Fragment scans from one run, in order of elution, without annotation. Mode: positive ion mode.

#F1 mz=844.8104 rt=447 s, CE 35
major | 89.059, 91.878, 133.085, 139.032, 156.151, 171.847, 189.884, 254.869, 366.813, 414.442

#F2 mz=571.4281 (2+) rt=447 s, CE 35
major | 133.085, 173.460, 177.112
moderate | 110.712, 114.638, 162.548, 172.894, 178.115, 221.138, 227.161, 386.844, 409.683, 440.344, 499.248, 556.994, 559.586, 563.930, 564.246

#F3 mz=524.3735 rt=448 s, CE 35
major | 89.059, 124.081, 133.086, 176.144, 180.821, 204.159, 213.779, 414.479, 442.865

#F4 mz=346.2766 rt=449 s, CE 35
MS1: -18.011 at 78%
major | 75.026, 83.971, 93.036, 117.073, 147.820, 174.999, 272.094, 304.229, 325.138, 331.723

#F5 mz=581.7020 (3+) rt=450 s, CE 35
major | 173.456, 173.466, 177.112, 537.535
moderate | 142.670, 181.220, 185.119, 199.367, 265.723, 282.278, 384.335, 399.487, 536.679, 664.279, 758.516, 770.927, 771.660, 920.820

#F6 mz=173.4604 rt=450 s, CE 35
major | 173.458
moderate | 51.539, 52.415, 57.134, 72.713, 73.034, 74.783, 76.404, 90.470, 114.418, 137.789, 154.768

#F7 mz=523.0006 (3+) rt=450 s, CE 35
major | 133.086, 173.457
moderate | 153.222, 164.953, 173.466, 177.112, 186.081, 204.664, 217.776, 275.373, 283.176, 308.762, 327.253, 383.201, 385.112, 541.062, 612.884, 672.095, 868.625

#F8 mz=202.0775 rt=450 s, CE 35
major | 202.077
minor | 56.024, 95.116, 102.091, 119.859, 120.145, 172.045

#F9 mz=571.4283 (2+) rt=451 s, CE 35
major | 133.085, 173.459, 177.112, 199.125, 387.510, 515.864, 680.413, 850.500
moderate | 108.658, 111.459, 113.027, 119.303, 128.949, 129.043, 143.661, 155.179, 240.634, 244.613, 248.001

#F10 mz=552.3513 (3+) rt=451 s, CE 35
major | 139.480, 160.118, 173.458, 177.112, 182.357, 193.162, 221.138, 279.472, 283.173, 283.706, 295.669, 303.833, 343.601, 361.391, 450.009, 535.455, 716.322, 1113.441

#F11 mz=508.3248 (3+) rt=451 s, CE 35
major | 133.086, 173.454, 173.463, 177.112, 221.138, 243.149, 260.935, 491.430
moderate | 161.993, 170.707, 175.107, 181.879, 199.125, 242.679, 244.206, 247.741, 359.970, 375.482, 501.607, 616.668, 897.343, 1156.861

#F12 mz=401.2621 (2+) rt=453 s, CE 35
major | 89.059, 107.362, 109.171, 110.381, 112.561, 112.672, 117.843, 127.561, 134.054, 136.337, 150.590, 152.996, 168.512, 173.458, 219.023, 255.010, 270.742, 340.181, 409.233, 492.961, 616.897, 705.692

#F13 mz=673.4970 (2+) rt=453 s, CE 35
major | 133.086, 173.459, 349.041
moderate | 119.414, 129.544, 175.314, 176.763, 191.074, 199.512, 241.808, 302.829, 359.571, 381.026, 526.338, 534.556, 1069.465

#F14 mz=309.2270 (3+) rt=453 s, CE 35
major | 173.459, 257.876, 285.871
moderate | 99.853, 100.196, 104.574, 107.015, 111.938, 119.414, 127.965, 142.225, 143.714, 159.067, 211.986, 245.934, 262.460, 297.076, 460.433

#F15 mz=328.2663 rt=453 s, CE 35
major | 89.059, 93.036, 98.984, 112.952, 138.074, 267.808, 283.174

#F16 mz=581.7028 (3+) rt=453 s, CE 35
major | 169.574, 173.458, 173.465, 177.112, 178.995, 190.750, 221.140, 227.546, 257.691, 282.279, 283.175, 337.225, 351.638, 537.529, 1202.537, 1692.223

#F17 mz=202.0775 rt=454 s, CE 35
major | 202.077
moderate | 102.091
minor | 52.932, 59.023, 71.039, 88.957, 94.952, 96.913, 106.121

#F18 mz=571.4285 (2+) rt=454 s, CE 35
major | 133.086, 163.715, 167.236, 173.455, 173.464, 177.111, 181.408, 221.138, 235.297, 248.130, 379.780, 473.488, 486.734, 563.418, 581.349, 706.072, 819.847, 898.178, 920.757, 970.700
moderate | 137.262, 205.242

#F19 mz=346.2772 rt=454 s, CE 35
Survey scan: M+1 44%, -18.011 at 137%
major | 75.026, 93.036, 117.073, 295.240, 299.076, 304.229
moderate | 109.116, 134.130, 157.165

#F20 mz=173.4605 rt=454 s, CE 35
major | 50.342, 59.997, 69.931, 81.816, 106.295, 116.462, 119.638, 140.556, 147.228, 173.462

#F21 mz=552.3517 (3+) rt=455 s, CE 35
major | 173.453, 173.463, 177.112, 221.137, 535.454
moderate | 151.555, 156.300, 169.282, 180.268, 192.387, 196.374, 226.407, 236.210, 240.661, 283.176, 286.249, 292.445, 399.436, 462.754, 609.196, 1012.837, 1637.024

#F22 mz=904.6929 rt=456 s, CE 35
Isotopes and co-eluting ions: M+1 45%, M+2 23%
major | 115.116, 131.016, 133.085, 148.068, 371.105, 495.169, 506.921, 545.497, 667.177, 756.204, 867.911

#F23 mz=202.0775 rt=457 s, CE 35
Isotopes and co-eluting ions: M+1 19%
major | 202.077
moderate | 102.091
minor | 91.067

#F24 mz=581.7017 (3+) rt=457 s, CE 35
major | 173.461, 537.533
moderate | 173.280, 198.119, 199.458, 221.138, 221.533, 268.565, 281.294, 282.278, 348.616, 406.548, 461.764, 506.162, 510.816, 833.715, 1244.785, 1270.097, 1359.468

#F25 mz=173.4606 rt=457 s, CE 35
major | 58.774, 62.284, 63.294, 92.213, 97.748, 173.461
moderate | 52.169, 77.379, 81.083, 86.058, 94.456, 102.922, 124.635

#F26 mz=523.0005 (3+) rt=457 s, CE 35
major | 133.085, 173.456, 173.465, 177.112, 221.138
moderate | 149.573, 154.204, 168.214, 245.178, 291.640, 308.123, 316.160, 344.972, 351.051, 352.433, 405.189, 422.479, 969.376, 1275.394, 1295.407, 1313.402, 1328.644

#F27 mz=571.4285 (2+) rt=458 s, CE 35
major | 133.086, 173.459
moderate | 112.116, 113.801, 115.407, 150.644, 157.765, 164.259, 164.407, 177.112, 194.687, 199.886, 214.549, 257.667, 292.425, 344.840, 386.900, 778.467

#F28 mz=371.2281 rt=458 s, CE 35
major | 89.059, 133.086, 138.849, 139.865, 146.040, 181.893, 210.120, 320.775, 366.396

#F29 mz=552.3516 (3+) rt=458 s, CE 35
major | 138.260, 149.419, 162.788, 173.456, 173.463, 177.112, 180.445, 194.107, 246.952, 282.924, 334.355, 535.455, 588.218, 633.640, 694.227, 1112.590, 1241.564, 1248.393

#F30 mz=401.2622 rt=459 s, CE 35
major | 73.967, 89.060, 91.082, 133.086, 143.889, 161.057, 278.285, 355.824

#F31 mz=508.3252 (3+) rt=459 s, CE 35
major | 133.086, 152.515, 152.997, 159.671, 169.125, 173.459, 177.111, 177.699, 198.988, 199.125, 232.048, 278.760, 367.406, 491.429, 645.427, 744.344, 1119.313, 1199.754

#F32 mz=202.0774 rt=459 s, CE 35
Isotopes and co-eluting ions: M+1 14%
major | 202.077
moderate | 102.091
minor | 57.894, 150.897, 170.945

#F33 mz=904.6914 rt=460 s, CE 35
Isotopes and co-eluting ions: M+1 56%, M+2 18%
major | 94.075, 100.075, 111.016, 132.912, 133.086, 306.984, 322.162, 342.272, 440.420, 487.272, 612.626, 857.017

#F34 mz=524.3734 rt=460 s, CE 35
major | 89.059, 133.085, 177.112, 233.234, 238.926, 245.749
moderate | 228.148, 249.124

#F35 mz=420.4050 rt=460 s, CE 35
major | 68.459, 71.309, 72.345, 75.884, 81.590, 82.135, 92.607, 94.703, 106.809, 119.419, 126.346, 131.294, 148.655, 157.696, 173.460, 191.088

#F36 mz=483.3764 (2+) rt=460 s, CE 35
major | 102.123, 104.620, 117.091, 131.037, 133.085, 140.461, 144.196, 147.315, 147.343, 147.352, 147.362, 147.370, 166.095, 173.458, 177.111, 180.747, 218.225, 252.521, 281.464, 333.591, 705.870, 824.185

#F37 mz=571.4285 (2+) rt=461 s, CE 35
major | 133.085, 173.457, 173.466, 177.112
moderate | 113.559, 127.204, 141.380, 150.428, 157.052, 160.928, 221.138, 236.227, 248.129, 251.149, 252.866, 301.650, 566.118, 668.710, 727.679, 734.392, 966.635
minor | 110.367

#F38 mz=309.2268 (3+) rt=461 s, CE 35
major | 173.459
moderate | 95.558, 97.414, 115.598, 125.049, 136.001, 136.249, 136.748, 165.760, 176.619, 177.088, 188.378, 198.096, 222.888, 253.933, 257.876, 285.871, 398.820, 421.033, 609.518
minor | 97.418, 97.881

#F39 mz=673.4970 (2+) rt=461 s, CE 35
major | 133.086, 147.336, 147.346, 147.355, 147.363, 147.372, 153.629, 173.455, 173.462, 181.368, 282.115, 296.371, 312.084, 416.826, 531.254, 618.725, 675.836, 1003.406, 1062.874, 1122.158, 1300.924, 1301.918

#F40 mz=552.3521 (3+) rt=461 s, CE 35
major | 173.460
moderate | 145.311, 150.960, 167.432, 169.459, 177.112, 182.993, 227.608, 237.033, 269.387, 286.230, 309.191, 391.349, 443.694, 535.454, 654.162, 662.630, 1034.339, 1228.543, 1483.377, 1605.529

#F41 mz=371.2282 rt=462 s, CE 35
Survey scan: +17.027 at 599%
major | 65.924, 69.920, 89.060, 94.005, 121.959, 134.868, 138.925, 151.896, 173.949, 346.877

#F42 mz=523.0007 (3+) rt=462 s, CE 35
major | 133.085, 173.460, 177.112
moderate | 131.926, 144.972, 153.022, 170.900, 223.947, 227.320, 247.298, 285.379, 297.927, 357.588, 750.129, 778.031, 882.204, 1003.083, 1019.605, 1099.425, 1249.938

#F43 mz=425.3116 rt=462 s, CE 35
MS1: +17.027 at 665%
major | 173.462
moderate | 66.870, 83.524, 84.201, 114.150, 174.294, 184.472, 266.745, 281.397

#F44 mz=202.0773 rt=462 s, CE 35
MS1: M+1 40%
major | 202.077
moderate | 102.091
minor | 64.930, 92.037, 106.853, 119.935, 142.930, 154.190, 157.924

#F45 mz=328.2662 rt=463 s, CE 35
major | 59.951, 75.026, 89.059, 93.036, 98.984, 117.073, 133.086, 172.803, 210.076, 220.913, 283.175, 304.229

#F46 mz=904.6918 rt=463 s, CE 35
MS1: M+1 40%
major | 109.920, 115.977, 120.931, 133.085, 138.975, 274.857, 405.824, 481.369, 501.117, 649.700, 805.852

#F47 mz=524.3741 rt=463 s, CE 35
major | 89.059, 117.870, 133.086, 158.960, 159.897, 173.207, 184.183, 418.745, 492.954, 507.424

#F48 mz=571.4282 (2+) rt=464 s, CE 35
major | 133.085, 173.453, 173.463, 177.112
moderate | 119.582, 129.980, 131.215, 135.111, 138.938, 150.424, 165.396, 169.152, 170.892, 173.758, 221.139, 280.346, 376.486, 411.878, 722.627, 818.624

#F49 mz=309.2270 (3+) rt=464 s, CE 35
major | 151.888, 162.090, 162.937, 173.457, 184.683, 212.851, 252.786, 257.875, 346.756, 365.501, 393.018, 398.661, 482.080, 507.733, 676.597, 847.881
moderate | 97.864, 101.810, 106.057, 122.170, 125.225, 128.666

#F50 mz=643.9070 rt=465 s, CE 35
major | 89.059, 133.086, 177.112
moderate | 84.036, 166.882, 185.118, 221.139, 272.280, 363.231, 371.968, 544.650

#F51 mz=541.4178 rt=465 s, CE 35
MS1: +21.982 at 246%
major | 89.060, 97.114, 240.177, 401.693

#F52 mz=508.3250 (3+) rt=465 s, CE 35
major | 133.085, 173.458, 177.112, 491.433
moderate | 135.990, 141.294, 150.882, 152.984, 159.290, 160.080, 279.344, 286.268, 288.096, 288.387, 349.395, 388.562, 443.888, 547.333, 555.964, 654.305

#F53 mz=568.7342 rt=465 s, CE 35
major | 89.059, 133.086, 146.031, 177.111, 245.771, 289.829, 369.110, 397.350, 420.769, 460.818, 498.709, 509.887, 544.384

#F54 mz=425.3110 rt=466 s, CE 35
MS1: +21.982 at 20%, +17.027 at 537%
major | 89.059, 90.976, 98.953, 106.960, 119.099, 133.086, 164.990, 189.159, 192.073, 257.241

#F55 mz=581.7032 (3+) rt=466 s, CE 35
major | 147.337, 147.345, 147.354, 147.362, 147.370, 173.461, 175.115, 281.295, 282.279, 386.075, 537.534, 688.901, 811.953, 1050.087, 1188.224
moderate | 147.298, 147.329, 147.387, 171.566, 254.353, 469.168, 554.960

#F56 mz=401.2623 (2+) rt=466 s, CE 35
major | 173.458, 177.112
moderate | 89.059, 110.884, 119.289, 119.804, 121.622, 132.312, 134.800, 138.725, 139.106, 139.296, 149.240, 150.885, 208.289, 212.466, 224.996, 246.882, 252.946, 314.477, 330.577, 350.653

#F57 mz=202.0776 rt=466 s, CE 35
major | 202.077
moderate | 102.091
minor | 142.935

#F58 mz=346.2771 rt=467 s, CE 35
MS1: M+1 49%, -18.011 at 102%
major | 75.026, 93.036, 99.978, 117.073, 173.879, 228.106, 230.942, 257.166, 304.230

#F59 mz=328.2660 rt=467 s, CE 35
major | 66.969, 71.004, 75.026, 89.059, 93.036, 98.984, 117.072, 117.989, 136.142, 283.175

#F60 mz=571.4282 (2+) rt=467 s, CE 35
major | 133.085, 147.343, 147.354, 147.362, 147.373, 173.461, 177.112, 199.125, 369.629, 408.121, 435.006, 437.278, 726.445, 808.848, 848.634, 1123.963
moderate | 220.896, 280.904, 363.331, 363.364, 457.557, 713.412

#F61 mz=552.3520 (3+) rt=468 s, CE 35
major | 160.394, 162.607, 173.459, 177.111, 199.125, 309.366, 312.943, 372.822, 535.456, 1489.791

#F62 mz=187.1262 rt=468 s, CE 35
major | 77.940, 88.021, 118.967, 119.975
moderate | 55.054, 55.934, 56.079, 58.995, 59.930, 60.938, 65.042, 100.956, 141.983, 142.991, 169.976

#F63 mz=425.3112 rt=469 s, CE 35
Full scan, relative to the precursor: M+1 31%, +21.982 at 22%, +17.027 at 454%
major | 67.911, 75.911, 90.976, 106.852, 137.014, 204.931, 214.024, 307.952, 326.132, 412.244

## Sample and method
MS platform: Obitrap ID-X Tribrid
Method: HILIC, positive ESI, metabolomics
Run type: blank
Data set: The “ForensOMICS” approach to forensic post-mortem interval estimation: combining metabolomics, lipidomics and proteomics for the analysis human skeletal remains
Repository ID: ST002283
